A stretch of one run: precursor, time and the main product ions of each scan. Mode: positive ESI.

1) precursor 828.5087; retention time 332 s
intense [above 25% of base peak]: 184.0727, 730.5380, 754.5396, 810.5980, 812.6035. moderate [5-25%]: 551.5007, 788.5955, 794.6100, 812.5074. faint [below 5%]: 185.0756, 547.4753, 645.4807, 752.5121, 768.4855, 768.5461, 769.4652.

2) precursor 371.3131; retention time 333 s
intense [above 25% of base peak]: 59.0623. moderate [5-25%]: 129.0504, 129.0573. faint [below 5%]: 57.0731.

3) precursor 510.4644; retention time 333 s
intense [above 25% of base peak]: 445.3680. moderate [5-25%]: 59.0624, 203.1268, 204.1319, 289.2854, 307.2996, 316.2595, 417.3716, 427.3559, 428.3802, 445.2679, 510.4586. faint [below 5%]: 139.0745, 163.1465, 165.0863, 221.1243, 399.3561, 445.2332.

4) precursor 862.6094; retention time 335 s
intense [above 25% of base peak]: 804.5528, 808.5864, 826.5641, 856.5754, 862.6042. moderate [5-25%]: 184.0720, 715.5723. faint [below 5%]: 585.5247, 643.4694, 767.4652, 844.6137.

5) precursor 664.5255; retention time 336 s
intense [above 25% of base peak]: 439.2031, 495.2650, 551.3306, 609.3811, 613.5203, 664.5286. moderate [5-25%]: 184.0725, 327.2871, 383.1405, 568.3635. faint [below 5%]: 327.0750, 613.3927.

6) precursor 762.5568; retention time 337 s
intense [above 25% of base peak]: 184.0731, 756.5566. moderate [5-25%]: 762.5617. faint [below 5%]: 125.0007, 621.4973, 704.5727.

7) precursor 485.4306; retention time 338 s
intense [above 25% of base peak]: 59.0624, 203.1315, 279.1086, 337.2166, 410.2810, 427.3721, 476.3051. moderate [5-25%]: 149.0900, 159.1035, 165.0930, 337.1502, 337.1975, 338.8992, 427.2524, 427.3025, 427.3306, 427.4064, 468.3232.

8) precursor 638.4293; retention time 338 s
intense [above 25% of base peak]: 621.3112, 638.4359. moderate [5-25%]: 88.1128, 203.1274, 335.1828, 337.2198, 427.3052, 485.3033, 485.4419, 509.1806, 509.2055, 565.2443, 621.3561. faint [below 5%]: 223.0527, 279.0985, 279.1100, 427.3720, 565.2611.

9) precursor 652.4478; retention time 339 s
intense [above 25% of base peak]: 621.3098, 638.4296. moderate [5-25%]: 203.1284, 335.1767, 337.2079, 427.3517, 453.1234, 485.4319, 509.1898, 565.2436, 635.3580, 638.3351, 638.5226. faint [below 5%]: 279.1067, 410.3939, 427.3787, 485.3214, 485.3574.

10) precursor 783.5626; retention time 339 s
intense [above 25% of base peak]: 184.0733, 717.5917, 753.5840, 783.5653. moderate [5-25%]: 699.5839. faint [below 5%]: 185.0770, 186.0792, 621.3188.

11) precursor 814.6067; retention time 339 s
intense [above 25% of base peak]: 756.5546, 814.6053. moderate [5-25%]: 184.0727, 717.5910, 753.5874, 783.5660.

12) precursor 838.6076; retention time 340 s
intense [above 25% of base peak]: 184.0738, 780.5562, 830.5737. moderate [5-25%]: 838.6096.

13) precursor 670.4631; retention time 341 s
intense [above 25% of base peak]: 203.1427, 219.1730, 429.3715, 489.3956, 653.4424. moderate [5-25%]: 105.0703, 149.0946, 161.0998, 165.0886, 177.0909, 191.1417, 233.1554, 289.2175, 401.3753, 670.4612. faint [below 5%]: 131.0840, 161.1335, 317.2473.

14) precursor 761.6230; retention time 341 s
intense [above 25% of base peak]: 184.0730, 542.4932, 666.4867, 703.5775, 725.5605. moderate [5-25%]: 761.6241.

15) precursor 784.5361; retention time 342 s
intense [above 25% of base peak]: 778.5390. moderate [5-25%]: 184.0732, 219.1747, 595.4706, 703.5751, 719.4572, 725.5571, 768.5569. faint [below 5%]: 185.0763, 186.0784, 573.4891, 666.4909.

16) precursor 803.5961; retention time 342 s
intense [above 25% of base peak]: 219.1745, 220.1779, 778.5385, 784.5748, 786.5354. moderate [5-25%]: 184.0726, 221.1805, 595.4740, 620.4762, 703.5757, 719.4670, 744.4653, 768.5540. faint [below 5%]: 619.4747, 725.5579, 730.4730, 801.0100.

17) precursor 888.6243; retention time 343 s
intense [above 25% of base peak]: 803.5462, 830.5638, 852.5660. moderate [5-25%]: 184.0719, 620.4755, 669.4904, 744.4608, 784.5664, 786.5392, 888.6349. faint [below 5%]: 219.1724, 220.1777, 778.5552, 793.4929, 794.5754, 834.6194, 871.6180.

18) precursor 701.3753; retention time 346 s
intense [above 25% of base peak]: 184.0726. moderate [5-25%]: 683.5453. faint [below 5%]: 454.4389.

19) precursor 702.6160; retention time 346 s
intense [above 25% of base peak]: 184.0731. faint [below 5%]: 125.0015, 685.5652.

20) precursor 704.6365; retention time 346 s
intense [above 25% of base peak]: 184.0732, 185.0752. moderate [5-25%]: 125.0001, 184.8564, 184.9622, 686.5673, 702.3357. faint [below 5%]: 86.0977.

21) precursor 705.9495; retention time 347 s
intense [above 25% of base peak]: 184.0736, 185.0765. moderate [5-25%]: 186.0777. faint [below 5%]: 125.0002, 687.5720.

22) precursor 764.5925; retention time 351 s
intense [above 25% of base peak]: 184.0741, 706.5410. faint [below 5%]: 579.5337, 623.5031.

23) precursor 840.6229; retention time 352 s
intense [above 25% of base peak]: 782.5693. moderate [5-25%]: 184.0735, 768.5560, 840.6229.

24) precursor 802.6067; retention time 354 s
intense [above 25% of base peak]: 744.5541, 776.5818, 777.5862. moderate [5-25%]: 184.0734, 219.1748, 220.1782. faint [below 5%]: 185.0755, 619.4700, 743.4661, 766.5427, 785.5317.

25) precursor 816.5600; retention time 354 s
intense [above 25% of base peak]: 621.4859, 745.4794, 804.5534, 816.5581. moderate [5-25%]: 599.5004, 758.5614. faint [below 5%]: 184.0728, 633.4827, 757.4787.

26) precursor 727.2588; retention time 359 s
intense [above 25% of base peak]: 184.0734, 668.4997, 717.5921. moderate [5-25%]: 544.5088, 705.5900.

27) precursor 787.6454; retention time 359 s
intense [above 25% of base peak]: 754.5384. moderate [5-25%]: 549.4885, 571.4708, 695.4656, 727.5720. faint [below 5%]: 717.5930, 729.5926, 739.5760.

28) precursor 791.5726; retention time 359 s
intense [above 25% of base peak]: 733.5588, 754.5382. moderate [5-25%]: 184.0729, 571.4694, 695.4642, 727.5724, 729.5912, 732.5519. faint [below 5%]: 185.0779, 369.3505, 370.3526, 549.4846, 717.5917, 739.5689, 787.5563, 787.5992.

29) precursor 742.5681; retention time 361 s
intense [above 25% of base peak]: 184.0732, 601.5123, 742.5687. faint [below 5%]: 185.0762, 559.4670, 599.5082, 600.5114, 724.5804.

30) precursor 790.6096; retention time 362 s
intense [above 25% of base peak]: 184.0729, 732.5548, 742.5697. moderate [5-25%]: 369.3523, 601.5093, 649.5182. faint [below 5%]: 404.3908.

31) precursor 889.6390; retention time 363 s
intense [above 25% of base peak]: 645.4874, 769.4799, 828.5546. moderate [5-25%]: 629.5464, 806.5707. faint [below 5%]: 184.0730, 623.5037.

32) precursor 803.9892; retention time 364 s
intense [above 25% of base peak]: 758.5665, 764.5585. moderate [5-25%]: 184.0728, 621.4834, 623.5040, 745.4763, 782.5674, 783.5647. faint [below 5%]: 784.5791.

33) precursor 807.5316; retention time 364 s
intense [above 25% of base peak]: 184.0727, 185.0752. moderate [5-25%]: 124.9999, 804.5555, 804.9999. faint [below 5%]: 86.0974, 184.9611, 496.3388, 497.3424, 624.5053, 745.4772, 764.5602.

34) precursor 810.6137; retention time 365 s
intense [above 25% of base peak]: 184.0732, 808.5810. moderate [5-25%]: 185.0759, 186.0775.

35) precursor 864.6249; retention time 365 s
intense [above 25% of base peak]: 806.5696, 810.5892. moderate [5-25%]: 184.0727, 808.5810, 864.6224. faint [below 5%]: 185.0765, 540.5366.

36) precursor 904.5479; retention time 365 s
intense [above 25% of base peak]: 806.5701, 810.5881. moderate [5-25%]: 184.0735, 540.5325, 627.5345, 808.5831, 864.6221. faint [below 5%]: 522.5289, 864.5457.

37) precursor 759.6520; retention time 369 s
intense [above 25% of base peak]: 184.0724, 185.0741. moderate [5-25%]: 124.9994, 184.8554, 184.9649, 497.3431, 757.1545. faint [below 5%]: 86.0969, 496.3385, 503.3330, 576.5038, 717.5920.

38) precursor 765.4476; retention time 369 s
intense [above 25% of base peak]: 184.0731, 624.5048, 761.5796. moderate [5-25%]: 185.0759, 186.0775.

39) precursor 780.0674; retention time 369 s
intense [above 25% of base peak]: 184.0730, 597.4849, 624.5048, 625.5088, 721.4736, 758.5710, 761.5771, 765.5211, 766.5729. moderate [5-25%]: 146.9807, 575.4996, 759.5699, 760.5776. faint [below 5%]: 623.5020.

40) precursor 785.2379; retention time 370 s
intense [above 25% of base peak]: 184.0726, 185.0755, 780.5529. moderate [5-25%]: 186.0766, 597.4843, 624.5087, 721.4779, 758.5693, 761.5730, 766.5721. faint [below 5%]: 575.5098, 625.5158, 759.5781, 765.5324, 783.0707, 783.5683.

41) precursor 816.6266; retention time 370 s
intense [above 25% of base peak]: 758.5687, 785.5796. moderate [5-25%]: 184.0730, 784.5768, 816.6194. faint [below 5%]: 780.5465.

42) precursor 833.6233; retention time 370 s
intense [above 25% of base peak]: 184.0729. moderate [5-25%]: 185.0752, 758.5683, 785.5765.

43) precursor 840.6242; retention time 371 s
intense [above 25% of base peak]: 782.5681, 832.5840, 833.5882. moderate [5-25%]: 184.0730, 840.6128. faint [below 5%]: 185.0775.

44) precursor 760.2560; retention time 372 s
intense [above 25% of base peak]: 184.0734, 185.0761. moderate [5-25%]: 125.0003, 186.0780, 758.1574. faint [below 5%]: 86.0977, 756.5814.

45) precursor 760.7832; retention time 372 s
intense [above 25% of base peak]: 184.0733, 185.0760, 186.0778. moderate [5-25%]: 125.0003, 758.1562. faint [below 5%]: 86.0977, 497.3427.

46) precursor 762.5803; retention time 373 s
intense [above 25% of base peak]: 762.5828. moderate [5-25%]: 184.0736, 185.0766, 186.0781, 760.5798. faint [below 5%]: 124.9998, 187.0806, 760.1541.

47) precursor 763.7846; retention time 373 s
intense [above 25% of base peak]: 579.5355, 623.5046. moderate [5-25%]: 184.0735, 185.0765, 186.0779. faint [below 5%]: 187.0805.

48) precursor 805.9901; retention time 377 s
intense [above 25% of base peak]: 184.0728, 792.5878. moderate [5-25%]: 623.5013, 747.4948, 784.5836, 785.5817, 788.6005. faint [below 5%]: 146.9806, 601.5187, 651.5291, 786.5892.

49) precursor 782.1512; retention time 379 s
intense [above 25% of base peak]: 184.0733, 746.5735, 748.5702. moderate [5-25%]: 359.2600. faint [below 5%]: 185.0735, 390.2778, 607.5100, 780.0789.

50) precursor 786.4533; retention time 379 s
intense [above 25% of base peak]: 184.0728, 185.0754. moderate [5-25%]: 186.0770, 782.5740, 784.0883. faint [below 5%]: 124.9996.

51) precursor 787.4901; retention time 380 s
intense [above 25% of base peak]: 184.0732, 185.0764, 186.0775. moderate [5-25%]: 785.0823. faint [below 5%]: 125.0000, 187.0806.

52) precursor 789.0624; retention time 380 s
intense [above 25% of base peak]: 184.0728, 185.0759, 186.0778. moderate [5-25%]: 187.0821, 786.5893. faint [below 5%]: 125.0010, 784.5950.

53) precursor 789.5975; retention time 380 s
intense [above 25% of base peak]: 787.5966, 789.6018. moderate [5-25%]: 184.0729, 185.0764, 186.0780.

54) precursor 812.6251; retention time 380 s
intense [above 25% of base peak]: 184.0735, 790.5770. moderate [5-25%]: 649.5223. faint [below 5%]: 605.5499, 627.5379.

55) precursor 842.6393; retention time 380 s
intense [above 25% of base peak]: 784.5864, 834.6045, 842.6379. moderate [5-25%]: 184.0732.

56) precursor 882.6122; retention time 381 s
intense [above 25% of base peak]: 784.5864. moderate [5-25%]: 184.0732, 605.5521, 834.5978, 842.6342. faint [below 5%]: 865.5818.

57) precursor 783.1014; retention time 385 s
intense [above 25% of base peak]: 184.0732, 773.5912. moderate [5-25%]: 185.0759.

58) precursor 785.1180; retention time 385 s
intense [above 25% of base peak]: 184.0730. moderate [5-25%]: 185.0757, 783.0894. faint [below 5%]: 124.9997.

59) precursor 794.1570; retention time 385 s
intense [above 25% of base peak]: 184.0733, 785.5917. moderate [5-25%]: 185.0760, 605.5479, 784.5882. faint [below 5%]: 611.5042, 735.4996, 736.5773.

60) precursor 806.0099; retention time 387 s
intense [above 25% of base peak]: 184.0737, 792.5930. moderate [5-25%]: 623.4996, 734.5692, 747.4859. faint [below 5%]: 651.5362, 784.5842.

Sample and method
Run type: pooled QC
Method: QTOF positive mode
Project: Metabolomics Workbench ST000681 - GNPS - Retinal tissue knockout to study efflux of cholesterol (AGCA1/G1 double KO - TY and LysM cre)
